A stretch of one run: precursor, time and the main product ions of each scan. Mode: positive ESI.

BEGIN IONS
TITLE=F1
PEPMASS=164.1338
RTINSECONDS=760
91.0563 9
106.0681 6
107.0727 8
115.0582 8
120.0814 14
121.0893 11
133.0864 7
134.0985 41
135.1049 100
136.1058 17
144.0672 9
146.0927 6
147.1048 12
148.1109 10
149.1236 31
150.1177 7
END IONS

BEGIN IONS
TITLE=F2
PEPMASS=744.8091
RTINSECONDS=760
200.9537 36
226.9531 100
227.9583 24
242.9302 25
294.9481 14
336.9306 26
362.9298 21
368.1094 20
401.9420 31
402.9395 18
430.9229 59
431.3370 15
433.2736 18
469.9288 43
472.9059 21
474.9450 20
540.8980 45
566.8839 24
583.8637 15
677.4944 14
679.5360 26
738.8163 15
END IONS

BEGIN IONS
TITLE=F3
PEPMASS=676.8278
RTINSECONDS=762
200.9534 46
226.9526 100
265.9633 55
294.9501 24
336.9245 50
347.2512 18
362.9315 30
378.9045 15
401.0127 17
401.9393 28
404.9177 63
430.9130 36
441.9485 16
469.9468 15
472.9061 21
498.9078 19
540.8907 20
561.9131 17
566.8917 21
593.8201 16
608.9395 16
634.8765 33
END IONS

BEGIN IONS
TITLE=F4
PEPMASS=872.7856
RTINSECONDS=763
158.9657 14
226.9497 100
242.9188 16
243.9321 22
294.9399 17
362.9259 38
365.9890 13
430.9139 43
447.8887 15
462.8669 14
566.8862 23
585.4883 16
598.9910 14
600.8047 13
601.2238 17
635.8627 15
667.8615 16
670.1830 12
702.8740 18
805.5894 12
838.8441 14
840.8493 15
END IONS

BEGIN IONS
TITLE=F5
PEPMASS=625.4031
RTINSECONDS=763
158.9639 32
159.9677 16
200.9483 27
201.9551 16
216.9212 23
218.9172 24
226.9520 100
242.0056 18
243.9445 16
267.1144 14
268.9422 16
336.9296 21
338.9430 15
340.3588 16
355.9804 16
366.9072 23
491.1382 18
607.4239 98
608.4282 39
609.4145 49
623.3622 15
623.5027 30
END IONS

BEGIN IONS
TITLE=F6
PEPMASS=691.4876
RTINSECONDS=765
150.1203 31
158.9646 30
200.9553 55
216.9193 42
226.9481 100
265.9555 37
282.9604 23
285.9207 22
321.1901 27
336.9298 34
352.9212 20
353.9063 22
362.9191 23
404.9110 30
408.2690 23
420.8741 30
434.8834 33
443.7138 23
472.8943 35
615.8356 21
622.4217 26
689.1476 28
END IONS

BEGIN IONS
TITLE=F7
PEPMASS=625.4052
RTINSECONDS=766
135.0018 13
158.9602 15
175.9489 13
200.0632 21
203.1446 16
216.9202 32
226.9500 58
227.9525 22
230.0033 14
239.1810 13
281.1267 15
281.9616 14
287.1517 14
353.0612 15
404.9105 13
597.4300 34
607.4279 100
608.4346 38
609.4258 38
609.4888 17
610.4442 36
623.5106 59
END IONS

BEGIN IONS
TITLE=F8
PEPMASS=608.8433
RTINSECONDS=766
106.9477 15
129.9879 19
158.9604 15
175.0315 14
200.9494 100
221.1324 14
226.9496 69
242.9247 33
265.9616 51
268.9649 14
333.9583 14
336.9243 88
378.8952 16
401.9327 18
404.9104 37
430.9185 22
443.9171 15
447.8994 16
447.9347 17
471.0592 14
578.3730 15
606.5101 15
END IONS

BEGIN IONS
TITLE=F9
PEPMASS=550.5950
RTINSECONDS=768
129.9953 64
140.9753 78
151.1307 66
158.9661 100
198.1365 75
200.9530 78
208.9391 56
209.9731 51
226.9524 89
243.9489 53
253.1352 74
267.2134 56
282.2808 55
294.9442 56
298.9406 61
363.2625 52
373.9223 62
404.6982 64
514.3840 50
520.7135 50
536.0704 52
548.4113 48
END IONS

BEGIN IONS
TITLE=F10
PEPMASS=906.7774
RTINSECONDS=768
158.9633 6
173.0769 7
226.9520 32
227.9567 7
362.9276 83
364.9275 6
430.9164 100
431.9230 8
432.9180 10
432.9613 6
498.9038 45
499.9031 6
566.8899 27
567.8885 12
634.8760 27
635.9105 6
702.9446 6
703.8419 5
770.8499 11
770.8917 6
838.8412 8
903.4989 6
END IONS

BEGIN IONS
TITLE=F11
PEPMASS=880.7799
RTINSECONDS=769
217.1114 25
226.9533 100
227.9604 13
241.1136 15
294.9550 26
402.9341 14
430.9158 34
469.9278 24
472.9073 15
540.8874 25
566.8926 21
605.9068 23
608.8817 42
610.9344 13
673.6291 14
673.8893 23
676.8662 21
741.8738 29
743.9056 16
744.8411 22
810.8536 13
863.5888 15
END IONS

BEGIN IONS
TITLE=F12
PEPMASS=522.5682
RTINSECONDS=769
95.0885 66
107.0888 59
133.1020 50
147.1187 46
158.9637 56
174.1389 60
197.9774 53
200.9561 54
210.1380 63
226.9557 100
233.0577 64
249.1556 72
251.1733 50
254.2040 58
262.1599 98
281.0991 46
289.1506 72
295.1511 54
336.9261 45
375.3061 67
378.3813 47
465.3144 56
END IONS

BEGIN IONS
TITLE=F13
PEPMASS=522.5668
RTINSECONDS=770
133.0970 100
135.0025 58
146.1086 48
153.0524 49
174.1305 50
183.1174 51
200.9534 45
208.1400 49
209.1231 53
212.1588 64
214.0821 49
216.1897 50
226.9491 64
237.1613 51
263.1687 56
268.2032 50
281.2318 50
316.9559 51
336.9216 47
359.7810 55
374.2956 51
520.5543 54
END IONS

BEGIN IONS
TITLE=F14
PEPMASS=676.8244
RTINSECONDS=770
129.9873 18
158.9609 16
197.9852 15
200.9513 100
225.1052 23
226.9512 81
242.9273 29
243.9386 15
265.9644 57
266.9639 16
268.9715 18
270.9828 26
271.9864 18
294.9495 32
333.9437 18
336.9266 34
362.9332 32
404.9096 17
430.9254 24
447.9175 14
582.8815 18
586.9753 17
END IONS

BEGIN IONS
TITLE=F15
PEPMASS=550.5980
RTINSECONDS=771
123.1179 40
129.9873 50
158.9672 100
173.1279 53
188.9314 44
197.9731 51
200.9501 49
218.9343 45
226.9556 72
264.9279 47
265.9629 44
270.2867 65
279.2229 38
309.0724 40
326.9039 51
336.9256 63
337.9781 47
362.9323 58
401.9243 38
434.2572 37
469.9308 39
548.5991 48
END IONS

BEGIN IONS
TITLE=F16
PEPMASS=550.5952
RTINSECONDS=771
123.1174 33
129.9875 47
148.1260 37
158.9598 77
200.9427 34
201.1190 37
217.1614 43
226.9523 100
227.9529 48
242.1948 43
265.9637 88
275.1562 39
276.9683 40
283.2099 55
283.2635 35
294.9440 50
335.2419 32
336.9258 60
348.2654 35
358.0941 46
437.2674 41
471.9156 41
END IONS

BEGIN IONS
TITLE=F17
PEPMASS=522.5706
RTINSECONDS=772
123.1219 54
124.0466 65
129.0704 49
144.0967 53
145.1018 40
147.1177 41
158.9626 100
171.1150 61
195.1078 45
200.9493 87
211.1437 48
221.1298 38
226.9502 44
270.0762 41
270.3110 51
271.3237 49
276.9285 42
298.9255 44
354.3680 41
385.1798 42
386.2782 50
504.3163 50
END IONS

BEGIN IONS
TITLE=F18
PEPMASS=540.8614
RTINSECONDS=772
129.9882 38
132.9909 13
135.0043 12
143.0808 11
157.0987 11
158.8773 14
158.9600 11
174.9501 12
193.1557 12
197.9783 11
198.9769 12
200.9524 100
226.9512 23
242.9169 11
243.9478 11
277.1770 15
286.3096 11
294.9474 12
405.0889 15
537.6108 12
538.8317 12
539.2938 13
END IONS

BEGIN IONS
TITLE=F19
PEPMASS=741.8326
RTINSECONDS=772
158.9624 47
159.9754 18
200.9505 68
226.9475 100
265.9599 96
266.9691 38
334.9468 23
336.9269 44
362.9207 47
397.2285 18
401.9297 20
404.9166 55
430.9158 35
432.9128 20
434.3799 19
472.9116 22
515.8994 19
540.8894 26
566.8759 26
568.9124 19
603.4713 18
603.5493 34
END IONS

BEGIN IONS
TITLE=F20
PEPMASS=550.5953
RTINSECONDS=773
90.9575 20
121.0763 22
123.0925 23
129.9653 30
145.0729 20
149.1084 23
158.9352 25
199.1059 25
200.9185 37
201.9189 26
209.0990 21
213.2051 28
215.1068 26
217.0813 25
225.1295 24
226.9114 100
251.0798 20
253.1458 21
265.9172 41
267.0084 20
304.1556 26
479.2751 22
END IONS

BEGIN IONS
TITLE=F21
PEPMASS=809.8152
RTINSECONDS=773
149.0959 11
150.1015 44
158.9361 10
200.9151 18
226.9133 100
294.8774 12
294.8900 10
362.8614 26
401.8649 17
404.8459 27
421.2893 10
430.8402 18
469.8385 18
504.9119 13
521.3013 12
540.7977 18
663.4129 11
677.3965 11
705.7433 13
719.7368 10
778.6605 11
807.4514 19
END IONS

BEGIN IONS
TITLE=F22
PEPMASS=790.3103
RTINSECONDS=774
158.9212 16
226.8907 100
265.8927 31
310.8221 16
343.1240 16
352.8193 18
362.8342 19
378.8011 38
379.8119 28
401.8450 23
415.1771 16
430.8047 62
446.7781 19
470.7936 19
472.7719 20
498.7759 32
514.7430 17
515.7670 27
636.6246 18
651.6877 21
674.7648 17
786.4673 17
END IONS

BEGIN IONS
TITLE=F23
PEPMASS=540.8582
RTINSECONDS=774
120.0530 12
129.9513 30
132.9582 17
134.9670 13
137.0970 12
158.9212 26
159.9233 25
183.0739 11
197.9212 35
200.8974 100
201.9107 21
202.1143 12
226.8902 23
233.0981 13
242.8531 12
265.8880 13
304.0846 13
336.8332 11
351.0946 15
405.2307 12
538.1913 14
539.1381 12
END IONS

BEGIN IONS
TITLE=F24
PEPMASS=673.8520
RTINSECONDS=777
129.9876 27
197.9780 16
200.9534 86
226.9519 100
227.9594 17
230.9385 16
242.9301 41
243.9398 15
265.9614 80
266.9600 28
281.9501 18
294.9435 20
336.9290 54
379.9241 16
401.9494 15
420.8919 15
430.9039 21
469.9487 16
474.9710 17
481.3944 20
558.7463 16
637.5088 17
END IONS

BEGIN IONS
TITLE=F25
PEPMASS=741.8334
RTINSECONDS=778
129.9866 17
158.9622 46
200.9516 62
226.9526 100
227.9570 17
265.9587 92
336.9279 39
362.9221 31
363.9155 19
366.8980 17
369.2080 21
379.9153 20
401.9439 24
404.9076 18
430.9118 43
446.8896 17
469.9311 17
472.9012 25
498.8942 21
603.5576 17
676.5756 19
739.6562 25
END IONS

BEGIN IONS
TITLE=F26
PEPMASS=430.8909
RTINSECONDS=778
90.9895 13
92.9934 3
95.0836 3
158.9853 100
161.9899 3
226.9830 18
227.9888 4
228.9843 6
311.3298 3
333.0112 3
345.3302 3
429.3323 3
END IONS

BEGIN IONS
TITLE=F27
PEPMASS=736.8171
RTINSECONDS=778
158.9879 31
159.9801 8
226.9837 100
227.9779 10
236.7615 9
349.2209 8
362.9747 34
363.9663 16
366.9778 8
420.9566 9
430.9730 55
431.9817 12
498.9653 29
537.9924 8
566.9604 33
634.9609 18
667.5973 15
668.6262 8
669.6436 9
670.6513 11
671.6564 8
702.9594 18
END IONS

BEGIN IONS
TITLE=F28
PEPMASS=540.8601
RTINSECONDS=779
107.1009 13
130.0050 22
133.1196 15
158.9858 30
174.9650 14
185.8103 18
196.1512 16
200.9786 100
216.0639 19
226.9840 39
227.9906 14
240.9973 16
242.9668 26
243.9675 16
264.2224 17
266.9990 16
267.2332 16
282.2621 12
297.2181 14
336.9562 12
444.4411 16
538.5373 13
END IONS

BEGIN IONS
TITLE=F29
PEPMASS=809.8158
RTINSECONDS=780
150.1486 48
158.9895 27
175.0641 17
200.9824 19
226.9849 100
228.9809 20
242.9700 17
265.9988 31
267.0096 19
294.9813 32
336.9885 21
362.9806 40
363.9888 18
378.9524 19
379.9643 18
404.9783 37
421.1427 20
430.9819 39
445.9975 17
470.0232 20
540.9940 21
566.9741 26
END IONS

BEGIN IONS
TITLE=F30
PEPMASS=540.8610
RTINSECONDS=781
94.0784 16
129.9949 26
143.0905 14
145.1068 13
158.9684 16
197.9803 32
200.9611 100
203.1893 15
223.1076 12
226.9628 50
242.9293 11
264.2734 13
265.9805 20
310.9301 12
336.9401 15
362.9380 11
370.2197 10
378.9208 12
387.7582 11
429.3190 15
475.3570 13
537.6586 12
END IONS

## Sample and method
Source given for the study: Scleractinia
Mass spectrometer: maXis
Preparation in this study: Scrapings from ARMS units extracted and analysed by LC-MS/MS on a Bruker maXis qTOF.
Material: ARMS unit scrapings
Setting: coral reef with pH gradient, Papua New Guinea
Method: maXis qTOF LC-MS
Study: Papua New Guinea pH gradient ARMS
Tags: marine, coral, ARMS
MassIVE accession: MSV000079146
